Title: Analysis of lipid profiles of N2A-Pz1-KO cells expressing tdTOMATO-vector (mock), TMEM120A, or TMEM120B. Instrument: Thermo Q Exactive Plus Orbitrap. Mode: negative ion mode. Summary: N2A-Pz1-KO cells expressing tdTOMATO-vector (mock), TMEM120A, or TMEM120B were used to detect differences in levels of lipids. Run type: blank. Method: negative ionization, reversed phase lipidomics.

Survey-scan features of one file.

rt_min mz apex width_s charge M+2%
7.72 206.0070 9.1e4 33 - -
7.75 467.2438 2.4e5 22 1 -
7.77 362.2910 1.5e5 17 - -
7.78 348.1541 8.1e4 13 - -
7.79 429.1539 1.4e5 15 - -
7.79 266.1475 1.2e5 15 - -
7.80 347.1507 5.0e5 16 - -
7.80 242.0823 4.5e5 34 1 -
7.81 265.1478 1.3e7 16 1 1
7.82 350.1252 1.9e5 14 1 -
7.84 267.1435 5.7e5 14 1 -
7.85 249.1496 9.8e4 24 - -
7.85 267.1514 8.4e4 15 - -
7.87 201.0255 2.1e5 12 - -
7.88 298.1561 2.6e5 17 1 8
7.88 511.1567 9.3e4 17 - -
7.89 313.0783 2.0e5 13 1 -
7.89 379.1558 9.9e4 14 - -
7.90 283.1550 8.3e4 26 1 -
7.91 236.9712 2.1e5 24 - -
7.91 297.1528 1.5e6 16 - -
7.91 204.9424 1.0e5 26 - -
7.93 227.1653 8.1e4 92 - -
7.94 433.8709 8.3e4 23 - -
7.95 494.8855 1.3e5 22 1 -
7.96 203.0326 4.3e5 11 - -
7.96 491.8948 1.7e5 21 - -
7.97 432.8676 7.4e5 24 - -
7.97 489.8978 2.0e5 23 - -
7.99 493.8659 1.2e5 19 - -
8.00 488.8945 1.5e6 24 - -
8.00 320.9015 2.2e5 23 - -
8.00 282.9279 1.1e5 20 - -
8.03 431.8739 1.7e5 23 - -
8.03 427.8798 1.2e5 23 - -
8.04 490.8915 1.2e6 24 - -
8.04 241.1809 9.9e4 70 1 13
8.04 492.8885 5.2e5 23 - -
8.04 429.8768 2.4e5 22 - -
8.04 309.1741 1.5e5 13 - -
8.06 486.8975 7.8e5 23 1 -
8.06 316.9074 3.2e5 24 - -
8.06 491.8690 1.6e5 22 1 -
8.07 428.8735 2.1e6 24 - -
8.08 430.8705 1.8e6 24 - -
8.08 426.8765 1.1e6 24 - -
8.08 318.9044 4.1e5 23 - -
8.08 218.0311 1.7e5 42 - -
8.08 489.8720 8.6e4 20 - -
8.09 434.8646 1.9e5 22 - -
8.09 464.8502 8.2e4 19 - -
8.10 255.1602 2.0e5 27 - -
8.10 201.0255 1.8e5 8 - -
8.10 280.9308 1.1e5 22 - -
8.10 239.1652 9.9e4 29 - -
8.12 229.1808 1.5e5 18 - -
8.16 279.1634 2.5e5 13 1 8
8.17 312.1718 6.7e5 5 - -
8.17 239.0673 2.1e5 24 - -
8.18 227.0540 1.3e5 39 - -
8.19 236.9712 1.5e5 11 - -
8.21 233.1546 1.6e6 21 1 2
8.21 353.2001 8.1e4 13 - -
8.22 311.1685 4.2e6 15 1 5
8.22 257.1758 3.9e5 19 1 -
8.23 393.1715 2.5e5 14 - -
8.23 475.1746 8.5e4 14 - -
8.24 312.1718 7.7e5 6 - -
8.27 278.1841 2.7e5 16 - -
8.27 215.1652 8.9e4 41 - -
8.28 232.9754 2.7e5 53 1 -
8.29 277.1808 1.3e6 18 - -
8.29 204.9424 1.1e5 24 - -
8.33 239.0673 1.6e5 5 - -
8.34 218.0317 1.2e5 2 - -
8.36 271.2278 3.5e5 34 - -
8.36 388.1553 1.5e5 13 - -
8.36 236.9712 1.5e5 10 1 -
8.36 227.0540 1.3e5 7 - -
8.42 360.2754 1.8e5 17 - -
8.49 293.1792 4.6e5 5 1 -
8.50 271.1915 1.0e5 17 - -
8.51 227.0540 1.4e5 12 - -
8.55 269.2122 3.6e5 52 - -
8.55 229.1809 1.9e5 17 - -
8.55 327.1800 1.4e5 17 1 -
8.58 325.1842 3.0e6 16 1 -
8.58 407.1873 2.1e5 15 - -
8.60 236.9713 1.3e5 31 1 -
8.60 204.9424 1.1e5 7 - -
8.68 227.0541 1.1e5 11 - -
8.68 204.9425 1.1e5 7 - -
8.75 285.2071 1.4e5 15 1 -
8.78 204.9424 1.1e5 3 - -
8.87 204.9424 1.2e5 6 - -
8.87 221.1547 2.7e5 11 1 -
8.91 250.1449 1.6e6 13 1 -
8.91 227.0540 1.1e5 5 - -
8.91 421.2030 1.0e5 16 1 -
8.92 339.1998 1.5e6 16 1 5
8.92 277.1445 2.4e5 13 1 -
8.99 227.0541 1.2e5 7 - -
9.04 236.9713 1.0e5 33 - -
9.06 417.2105 9.3e4 20 - -
9.12 299.2228 4.0e5 12 1 -
9.13 227.0541 1.2e5 18 - -
9.16 204.9425 1.2e5 9 - -
9.19 206.0071 8.1e4 39 - -
9.19 249.1497 2.2e5 11 - -
9.20 239.0598 1.8e5 12 - -
9.20 299.2591 1.4e5 28 1 -
9.30 205.1598 1.5e5 11 - -
9.33 204.9425 1.2e5 15 - -
9.37 227.0541 1.2e5 4 - -
9.40 265.1638 1.3e5 19 1 -
9.43 264.1605 8.0e5 20 - -
9.44 473.2826 8.8e4 12 1 -
9.44 213.1861 6.3e5 14 1 -
9.48 204.9425 1.2e5 5 - -
9.51 217.0348 1.1e5 35 - -
9.52 200.1738 1.0e5 12 1 -
9.52 281.1734 9.1e4 11 1 -
9.53 297.2435 2.2e5 46 - -
9.57 269.2122 3.1e5 12 - -
9.67 227.0541 1.3e5 18 - -
9.79 201.0256 9.9e4 11 - -
9.83 225.1861 8.7e4 15 - -
9.84 201.0256 9.6e4 25 - -
9.85 373.0104 1.5e5 247 - -
9.86 225.1861 1.1e5 2 - -
9.87 271.2279 1.0e5 27 - -
9.89 217.0348 9.8e4 4 - -
9.90 291.0074 1.5e5 248 - -
9.92 239.0597 2.4e5 11 - -
9.93 313.0785 1.0e5 12 - -
9.97 204.9425 1.3e5 30 - -
9.97 225.1861 1.3e5 10 1 -
9.97 206.0071 8.4e4 50 - -
10.07 204.9424 1.3e5 4 - -
10.15 206.0071 8.7e4 8 1 -
10.16 469.0292 2.3e5 253 1 -
10.16 204.9424 1.4e5 4 - -
10.17 262.0380 2.4e5 140 - -
10.17 263.0344 1.8e5 105 - -
10.17 261.0417 1.5e5 125 - -
10.17 217.0348 1.5e5 17 - -
10.17 220.0268 1.2e5 24 - -
10.17 698.2877 1.1e5 10 - -
10.17 455.0135 9.5e4 237 - -
10.18 695.3131 1.8e6 10 1 9
10.20 299.2015 4.9e5 11 - -
10.21 204.9424 1.4e5 6 - -
10.21 217.0347 1.3e5 3 - -
10.22 300.2049 1.0e5 11 - -
10.24 239.2017 6.6e5 12 1 -
10.25 241.2173 1.4e6 12 1 -
10.27 201.0255 9.0e4 6 - -
10.27 387.0261 4.5e5 259 - -
10.27 220.0268 1.0e5 10 - -
10.27 206.0070 8.0e4 8 - -
10.28 204.9424 1.4e5 7 - -
10.29 551.0318 1.0e5 216 - -
10.29 221.0232 9.5e4 30 - -
10.40 220.0274 8.7e4 4 - -
10.40 232.9754 8.3e4 13 1 -
10.46 204.9424 1.4e5 7 - -
10.47 227.2017 2.3e6 11 1 1
10.48 309.2047 1.1e5 11 1 -
10.48 313.2384 8.9e4 11 - -
10.53 297.2434 1.3e5 13 1 -
10.53 204.9424 1.3e5 3 - -
10.55 313.0785 3.0e5 11 - -
10.55 389.2908 1.6e5 12 1 -
10.60 204.9424 1.4e5 5 - -
10.66 204.9424 1.3e5 3 - -
10.70 204.9424 1.3e5 3 - -
10.70 301.2172 9.5e4 23 - -
10.74 220.0268 9.6e4 5 - -
10.74 206.0071 9.2e4 9 - -
10.80 204.9424 1.3e5 2 - -
10.82 206.0070 8.5e4 2 - -
10.83 253.2173 3.7e5 13 1 -
10.85 221.0239 8.1e4 2 - -
10.85 220.0275 9.0e4 3 - -
10.86 204.9424 1.4e5 6 - -
10.90 220.0268 1.1e5 4 - -
10.92 220.0268 1.1e5 4 - -
10.93 206.0071 8.6e4 5 - -
10.96 241.2174 9.1e5 12 1 2
11.01 204.9424 1.4e5 9 - -
11.06 279.2329 1.5e5 18 - -
11.06 220.0268 1.0e5 12 - -
11.12 206.0071 9.4e4 11 - -
11.18 313.0783 1.7e5 18 - -
11.21 239.0597 9.4e4 11 1 -
11.21 206.0070 9.2e4 9 - -
11.22 204.9424 1.4e5 13 - -
11.29 367.0387 1.6e5 131 1 -
11.30 201.0255 8.5e4 6 - -
11.30 449.0418 1.1e5 169 - -
11.32 285.0356 1.8e5 132 - -
11.33 204.9422 1.9e5 13 - -
11.33 226.0576 1.2e5 16 - -
11.34 389.2885 1.1e5 5 - -
11.34 487.2262 9.2e4 3 - -
11.34 303.2326 9.1e4 3 - -
11.34 233.0815 8.1e4 3 - -
11.35 665.2474 1.5e5 2 - -
11.36 481.2542 1.7e5 5 - -
11.36 267.2329 1.6e5 20 - -
11.36 203.9460 9.3e4 11 - -
11.36 283.2640 2.1e6 14 1 -
11.36 340.2100 2.5e5 4 - -
11.36 465.0085 1.0e5 3 - -
11.37 220.9904 1.9e5 4 - -
11.37 780.4691 1.7e5 9 - -
11.37 220.0267 1.5e5 20 - -
11.37 374.2762 9.4e4 3 - -
11.38 501.2415 1.0e6 15 1 -
11.38 217.0347 2.0e5 86 - -
11.38 345.2812 1.5e5 8 - -
11.38 365.2668 1.4e5 6 - -
11.38 430.8702 1.2e5 4 - -
11.38 584.2481 1.2e5 3 - -
11.39 616.4613 4.2e5 10 - -
11.39 363.2616 1.2e5 9 - -
11.40 317.2501 6.8e6 11 1 -
11.40 511.4725 4.0e6 8 - -
11.40 316.2536 1.7e6 10 - -
11.40 353.2095 2.7e5 11 - -
11.40 513.4790 2.3e5 8 - -
11.40 975.6863 1.8e5 9 - -
11.40 431.0476 1.8e5 61 - -
11.40 393.2674 1.7e5 8 - -
11.40 204.0358 1.2e5 7 - -
11.41 255.2328 2.3e8 10 1 1
11.41 337.2356 1.1e7 11 1 2
11.41 361.2570 4.6e6 12 - -
11.41 419.2386 2.5e6 14 - -
11.41 351.2204 2.0e6 12 - -
11.41 533.4542 1.5e6 8 1 -
11.41 315.2537 1.2e6 10 1 -
11.41 365.2360 4.2e5 5 - -
11.41 323.2199 2.7e5 11 - -
11.41 395.1942 2.5e5 6 - -
11.41 861.4702 1.9e5 7 - -
11.41 277.1804 1.4e5 8 - -
11.41 894.6870 1.2e5 7 - -
11.41 279.2326 1.1e5 9 - -
11.41 233.1546 8.7e4 25 - -
11.42 360.2606 2.1e6 12 - -
11.42 301.2381 2.2e5 11 - -
11.42 313.1912 2.2e5 7 - -
11.42 318.2492 1.5e5 10 - -
11.42 697.4619 5.3e5 11 1 -
11.42 477.1972 1.6e5 9 - -
11.42 216.0382 1.4e5 4 - -
11.43 512.4758 1.3e6 7 - -
11.43 362.2603 9.2e5 11 - -
11.43 359.2644 3.5e5 10 - -
11.43 317.2573 2.9e5 12 - -
11.43 395.2274 2.7e5 10 - -
11.43 375.2727 2.3e5 10 - -
11.43 413.2216 1.7e5 7 - -
11.43 255.1879 1.6e5 9 - -
11.43 201.0254 1.6e5 65 - -
11.43 431.1946 1.4e5 12 - -
11.43 253.2173 9.2e4 4 - -
11.44 409.2430 1.2e5 7 - -
11.45 615.4579 1.1e6 10 - -
11.45 427.0534 2.2e5 12 - -
11.46 319.2457 7.2e5 11 1 -
11.46 417.3217 5.6e5 11 1 -
11.46 361.2637 3.9e5 12 - -
11.46 399.2512 2.8e5 8 - -
11.46 255.2770 1.7e5 9 - -
11.46 613.5410 1.5e5 8 - -
11.46 266.1509 1.4e5 10 - -
11.46 326.1872 1.1e5 8 - -
11.46 504.2160 9.2e4 6 - -
11.47 420.2420 5.7e5 14 - -
11.47 352.2239 4.3e5 9 - -
11.47 258.2427 1.9e5 4 - -
11.47 435.2126 1.2e5 5 - -
11.47 401.2693 1.2e5 7 - -
11.47 488.8944 1.1e5 5 - -
11.48 219.0274 2.9e5 9 - -
11.48 893.6825 2.2e5 11 - -
11.49 333.2451 1.9e5 11 - -
11.49 405.2230 1.1e5 10 - -
11.49 259.9991 9.9e4 5 - -
11.49 218.0311 3.6e5 138 - -
11.49 583.2447 3.5e5 19 - -
11.49 779.4660 2.6e5 11 - -
11.49 403.3039 1.5e5 11 - -
11.49 976.6905 1.3e5 4 - -
11.49 204.0357 1.1e5 5 - -
11.49 353.2171 1.1e5 4 - -
11.49 431.3367 1.0e5 9 - -
11.50 250.9760 1.4e5 118 - -
11.50 366.2395 8.5e4 3 - -
11.51 481.2542 1.7e5 10 - -
11.51 204.9422 1.7e5 3 - -
11.51 487.2261 1.1e5 9 - -
11.52 255.3605 9.8e4 4 - -
11.53 422.2132 1.2e5 8 - -
11.55 465.0086 1.8e5 61 - -
11.55 665.2476 9.7e4 10 - -
11.56 298.2830 1.0e5 12 - -
11.59 281.2484 1.7e6 15 1 -
11.59 363.2514 1.5e5 14 1 -
11.61 297.2796 3.6e5 16 - -
11.64 463.0115 2.3e5 67 - -
11.65 227.2017 1.3e5 11 - -
11.68 232.9752 1.3e5 17 - -
11.68 429.0504 2.1e5 46 - -
11.73 239.0597 4.6e5 11 1 12
11.73 313.0783 1.2e5 10 1 -
11.74 223.0282 1.1e5 11 - -
11.75 373.0103 1.3e5 37 - -
11.75 206.0070 1.0e5 13 - -
11.82 351.2514 1.3e5 12 - -
11.84 269.2485 1.3e6 12 1 -
11.87 291.0073 1.5e5 37 - -
11.92 206.0070 1.3e5 11 - -
12.04 449.0416 1.4e5 36 - -
12.07 387.0260 4.5e5 39 - -
12.08 469.0290 2.0e5 35 - -
12.08 206.0070 1.3e5 3 - -
12.09 367.0385 2.2e5 38 - -
12.10 265.0481 8.3e4 36 - -
12.12 551.0316 8.1e4 36 - -
12.15 538.4106 4.6e5 11 - -
12.15 306.0263 9.4e4 37 - -
12.17 223.0200 8.9e5 49 - -
12.17 461.0145 1.3e5 54 - -
12.17 445.0632 1.0e5 21 - -
12.19 479.0242 1.3e5 33 - -
12.19 239.0595 1.0e6 4 - -
12.19 477.0272 1.5e5 46 - -
12.20 203.0326 1.3e6 50 - -
12.20 313.0781 5.8e5 10 1 -
12.20 311.2953 4.1e5 12 - -
12.20 539.4139 1.7e5 13 - -
12.20 591.2886 1.4e5 5 - -
12.20 496.9724 9.0e4 36 - -
12.21 448.2733 6.2e5 12 - -
12.21 381.2409 2.5e5 4 1 -
12.21 450.2444 2.2e5 12 - -
12.21 283.4180 1.9e5 9 - -
12.21 405.3001 1.8e5 9 - -
12.21 220.9905 1.6e5 40 - -
12.21 266.1510 1.4e5 3 - -
12.21 326.1872 1.2e5 12 - -
12.21 894.2080 9.3e4 4 - -
12.21 693.2805 9.0e4 4 - -
12.21 441.2529 8.4e4 10 - -
12.22 239.0595 1.1e6 4 - -
12.22 326.3141 4.3e5 10 - -
12.22 223.0281 2.7e5 5 - -
12.22 309.2797 2.0e5 20 - -
12.22 403.3039 1.7e5 11 - -
12.22 402.3076 1.5e5 3 - -
12.22 505.2282 1.4e5 6 - -
12.22 204.9421 1.3e5 4 - -
12.22 459.2256 1.3e5 9 - -
12.22 394.2709 1.1e5 12 - -
12.22 343.2194 1.1e5 5 - -
12.22 277.1806 1.0e5 17 - -
12.23 568.5387 1.1e6 8 1 -
12.23 323.2951 9.4e5 10 1 -
12.23 218.0310 2.6e5 25 - -
12.23 387.2957 2.4e5 8 - -
12.23 240.0591 1.9e5 8 - -
12.23 977.7770 1.9e5 5 1 -
12.23 463.2439 1.7e5 5 - -
12.23 241.0564 1.5e5 5 - -
12.23 441.0690 1.3e5 22 - -
12.23 512.2440 1.3e5 8 - -
12.23 612.2797 1.1e5 11 - -
12.23 312.2987 8.5e4 15 - -
12.24 365.2669 1.3e7 11 1 2
12.24 671.5198 1.0e6 9 - -
12.24 753.5258 4.6e5 10 1 -
12.24 423.2255 2.7e5 13 - -
12.24 421.2986 2.1e5 8 - -
12.24 437.2743 1.2e5 12 - -
12.24 498.9691 1.0e5 6 - -
12.24 896.7768 1.0e5 8 - -
12.24 429.3197 9.1e4 10 - -
12.25 283.2640 1.9e8 10 1 2
12.25 345.2813 7.1e6 11 1 9
12.25 379.2517 2.6e6 11 1 6
12.25 388.2919 2.0e6 12 1 38
12.25 343.2849 1.1e6 10 - -
12.25 329.2694 3.5e5 8 - -
12.25 319.2406 3.4e5 7 - -
12.25 361.2763 2.4e5 6 - -
12.25 443.0661 1.7e5 30 - -
12.25 430.8703 1.4e5 9 - -
